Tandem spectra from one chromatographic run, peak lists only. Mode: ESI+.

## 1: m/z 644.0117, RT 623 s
MZ|rel. int.
266.9305|6
277.0155|6
372.9693|6
430.8166|10
448.7712|7
458.2684|9
509.7122|6
512.3019|6
525.7819|14
545.6195|6
552.8015|7
561.4966|6
571.0927|7
584.7848|9
610.8148|6
622.0267|7
623.0467|9
644.0104|100

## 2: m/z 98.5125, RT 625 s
MZ|rel. int.
77.9981|18
86.9827|6
87.0040|62
90.9475|18
91.9462|6
94.0244|9
96.0093|100
97.0082|8

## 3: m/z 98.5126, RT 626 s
MZ|rel. int.
82.9915|6
87.0051|100
87.0655|8
87.0842|8
88.0051|6
92.9497|4
96.0106|83

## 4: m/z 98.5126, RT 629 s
MZ|rel. int.
77.9989|9
86.0069|19
87.0059|100
95.0181|8
96.0107|48

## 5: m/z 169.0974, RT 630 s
MZ|rel. int.
83.0606|9
84.9610|8
88.9569|10
98.0597|12
99.0591|8
120.9340|10
124.9509|9
125.9643|14
126.1057|9
126.9684|11
131.9769|9
137.0131|11
141.1405|15
144.9580|12
144.9944|9
148.0211|9
163.0089|8
169.1010|100

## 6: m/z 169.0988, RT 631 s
MZ|rel. int.
82.0279|10
84.9606|18
98.0615|8
101.9652|9
108.9143|9
109.0622|11
123.1152|8
128.0627|14
129.9847|7
136.9314|10
141.9669|8
142.9610|10
143.9961|13
145.0010|8
145.0680|15
151.0421|9
153.9858|12
169.0989|100

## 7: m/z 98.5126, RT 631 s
MZ|rel. int.
87.0043|100
88.9551|6
89.9229|8
90.9448|6
96.0112|83
97.0109|9

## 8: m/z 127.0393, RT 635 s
MZ|rel. int.
84.9601|46
98.0614|6
99.0501|6
102.9296|3
108.0412|11
108.9161|8
110.0351|7
110.0670|10
115.0303|9
120.9589|5
121.0435|7
124.0296|10
127.0406|100

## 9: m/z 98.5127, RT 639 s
MZ|rel. int.
77.9980|20
81.0359|6
87.0042|100
88.0262|15
89.8796|8
90.9457|5
96.0086|32

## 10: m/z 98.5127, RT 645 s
MZ|rel. int.
77.0089|9
77.9979|18
86.0067|8
87.0055|100
88.0058|8
90.9468|7
96.0111|48
97.0099|8

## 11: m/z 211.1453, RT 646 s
MZ|rel. int.
86.0953|13
114.0869|8
114.9484|6
132.9500|3
138.1339|3
139.0459|2
143.9952|3
147.9516|5
150.9641|4
154.0758|11
155.9794|5
178.1098|5
182.9947|3
185.1653|6
195.1230|5
209.1315|3
211.1464|100

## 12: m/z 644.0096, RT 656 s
MZ|rel. int.
114.8949|9
238.9024|9
243.0327|11
264.9037|15
300.8588|9
325.9086|14
328.9324|10
347.7433|11
365.3685|9
382.8114|9
414.8529|8
435.3937|14
454.9520|11
504.9207|9
517.3659|10
528.3551|10
574.0660|9
644.0100|100

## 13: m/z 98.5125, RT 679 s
MZ|rel. int.
87.0046|100
88.0210|9
89.9666|9
96.0094|47
96.0563|6

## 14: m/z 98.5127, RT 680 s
MZ|rel. int.
87.0055|100
88.0251|8
90.9463|10
95.0040|8
96.0100|52

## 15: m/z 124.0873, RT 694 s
MZ|rel. int.
83.0593|9
84.0320|8
106.0724|7
107.0610|5
124.0886|100

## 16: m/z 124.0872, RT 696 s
MZ|rel. int.
83.0604|2
112.0277|4
124.0886|100

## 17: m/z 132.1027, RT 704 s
MZ|rel. int.
86.0987|100
87.1006|8
99.5129|31
108.5215|16
132.1030|20

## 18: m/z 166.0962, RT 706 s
MZ|rel. int.
75.0274|9
81.0713|7
84.0427|6
103.0550|5
109.0627|7
120.0598|9
120.0832|61
122.0483|4
122.0628|6
124.0869|100
127.0379|5
139.1255|6
147.1158|7
148.0856|6
149.0735|10
149.0911|10
166.0963|95

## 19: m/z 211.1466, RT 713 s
MZ|rel. int.
86.0938|17
95.0819|12
113.1041|14
138.1255|5
168.0780|6
193.0732|8
211.1453|100

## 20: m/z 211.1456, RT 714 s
MZ|rel. int.
86.0996|13
90.9786|7
96.9244|5
98.0543|6
114.0926|9
119.0585|5
122.0648|5
134.0605|7
151.0521|5
152.1442|5
154.0706|5
168.0835|4
171.1998|5
183.1335|6
193.0703|6
194.1185|5
211.1463|100

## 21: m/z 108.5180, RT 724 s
MZ|rel. int.
87.0046|100
94.0125|18
96.0084|30
97.0154|19

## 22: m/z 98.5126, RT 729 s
MZ|rel. int.
78.0004|11
87.0047|100
89.9636|7
90.9505|10
96.0114|73
97.0102|52

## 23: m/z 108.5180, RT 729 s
MZ|rel. int.
77.9951|9
87.0060|100
87.0547|8
87.1101|5
95.0097|21
96.0102|41
98.0089|9
105.0158|12

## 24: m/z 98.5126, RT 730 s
MZ|rel. int.
77.9986|23
86.9597|15
87.0049|70
88.0038|9
90.9446|30
93.0066|13
96.0102|100

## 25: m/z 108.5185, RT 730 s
MZ|rel. int.
77.9943|18
87.0065|37
89.0030|7
89.9542|8
94.0146|4
96.0089|100
97.0083|15
98.0137|9
99.0009|7
99.9483|7
100.0130|7

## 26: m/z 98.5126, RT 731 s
MZ|rel. int.
78.0001|14
82.9974|13
83.9962|8
86.0083|9
87.0045|100
88.0068|27
88.9971|8
90.9399|7
96.0102|55
97.0105|62

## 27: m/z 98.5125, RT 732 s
MZ|rel. int.
87.0042|85
88.0046|32
90.9480|5
96.0091|100
97.0091|74

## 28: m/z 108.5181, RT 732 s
MZ|rel. int.
77.9984|13
79.0002|25
87.0045|100
94.0124|8
94.0380|4
95.0118|6
96.0105|65
97.0130|10
98.0109|14
99.0104|13
100.0122|8
105.0145|15
106.0116|5

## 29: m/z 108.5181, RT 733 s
MZ|rel. int.
74.9368|10
81.0471|11
86.0084|10
86.9125|9
86.9684|8
87.0034|94
88.9479|9
95.0080|11
96.0107|100
98.0175|25
99.0120|28
105.0167|13
107.0149|9

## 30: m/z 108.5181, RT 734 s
MZ|rel. int.
78.0011|5
87.0030|88
87.0411|9
96.0094|100
97.0156|9
98.0007|6
99.0144|11
100.0130|5
106.0157|25
107.0174|8

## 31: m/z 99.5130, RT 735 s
MZ|rel. int.
74.9364|9
87.0042|9
88.0045|29
90.9452|8
96.0073|23
97.0101|100
98.0078|25

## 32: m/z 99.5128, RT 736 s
MZ|rel. int.
78.9988|7
87.0017|18
87.9920|6
88.0041|10
96.0091|16
97.0098|100
98.0072|5

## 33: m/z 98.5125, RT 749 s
MZ|rel. int.
78.0006|6
86.9796|2
87.0043|100
90.9474|5
96.0099|44

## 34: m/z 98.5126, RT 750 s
MZ|rel. int.
77.9857|2
78.0015|5
86.0066|3
87.0051|100
87.0266|2
88.0211|2
90.9484|5
95.0128|4
96.0094|98
97.0066|4

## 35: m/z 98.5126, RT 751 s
MZ|rel. int.
77.9972|4
87.0047|100
88.9541|3
90.9480|6
95.0118|4
96.0094|97

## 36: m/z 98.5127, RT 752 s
MZ|rel. int.
77.9975|3
86.0090|2
87.0050|97
90.9479|3
95.0104|5
96.0100|100
97.0070|4

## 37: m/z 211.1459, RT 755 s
MZ|rel. int.
86.0835|6
87.0978|10
127.0858|6
131.9273|10
138.0985|8
143.9930|6
149.9345|9
154.0735|22
155.1555|7
168.9419|6
169.9504|6
183.9641|8
186.9594|7
192.0152|7
193.0768|7
194.1236|8
206.0351|7
211.1461|100

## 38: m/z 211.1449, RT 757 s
MZ|rel. int.
84.9604|6
86.0947|5
98.0607|9
102.9698|6
128.9625|7
131.9309|5
144.0038|10
149.9403|7
151.9813|9
154.0732|10
162.0091|7
168.9503|10
169.9606|8
185.9885|8
186.9354|6
188.9268|7
191.9585|7
211.1468|100

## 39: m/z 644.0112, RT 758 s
MZ|rel. int.
81.0381|13
86.0873|15
127.0750|13
136.0747|13
198.8797|13
279.8504|15
292.7881|17
343.7542|15
374.8151|13
419.2708|13
453.4724|18
477.3884|15
492.8504|14
531.9881|14
558.7068|17
569.0997|18
601.7911|16
644.0099|100

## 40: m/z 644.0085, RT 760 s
MZ|rel. int.
161.0731|11
234.8551|11
247.9333|11
356.8354|11
364.8882|12
365.0756|12
376.2562|11
393.0829|12
441.9147|10
468.6651|10
485.4206|11
522.7748|14
528.8063|10
538.7564|15
578.3196|12
600.3293|13
602.0244|14
644.0115|100

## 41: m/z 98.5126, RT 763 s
MZ|rel. int.
77.0022|8
77.9974|8
86.0055|9
87.0050|100
87.0971|8
88.0050|7
88.9493|6
89.9441|9
90.9481|12
96.0101|96

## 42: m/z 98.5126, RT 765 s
MZ|rel. int.
77.9993|12
87.0041|91
90.9429|6
96.0103|100
97.0087|19

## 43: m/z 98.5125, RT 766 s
MZ|rel. int.
76.9997|8
86.0094|6
87.0046|100
88.0084|7
88.0233|7
90.9488|7
95.9232|7
96.0083|98
97.0071|8

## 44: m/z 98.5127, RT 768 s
MZ|rel. int.
78.0014|8
80.9731|5
87.0048|100
88.0217|12
88.9666|7
90.9476|10
96.0104|51

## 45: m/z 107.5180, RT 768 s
MZ|rel. int.
86.0074|100
87.0055|81
95.0103|71
96.0094|52
97.0076|57
97.0318|44

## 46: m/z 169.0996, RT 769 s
MZ|rel. int.
84.9591|7
115.0516|10
124.1161|10
124.9761|9
125.1228|8
126.0892|12
131.9338|12
134.9948|9
140.0315|10
140.1250|10
142.9692|7
145.0564|14
148.0385|9
151.1221|10
151.9572|9
155.9956|9
163.0141|7
169.0977|100

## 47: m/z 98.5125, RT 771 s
MZ|rel. int.
77.9986|23
87.0059|98
96.0086|100

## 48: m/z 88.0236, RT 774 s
MZ|rel. int.
77.9985|100

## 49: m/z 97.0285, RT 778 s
MZ|rel. int.
87.0056|100
94.0113|13
97.0280|7

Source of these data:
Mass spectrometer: maXis 4G
Method: direct injection, maXis 4G
Run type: blank
Title: AMG Bloom Attack untreated supernatant
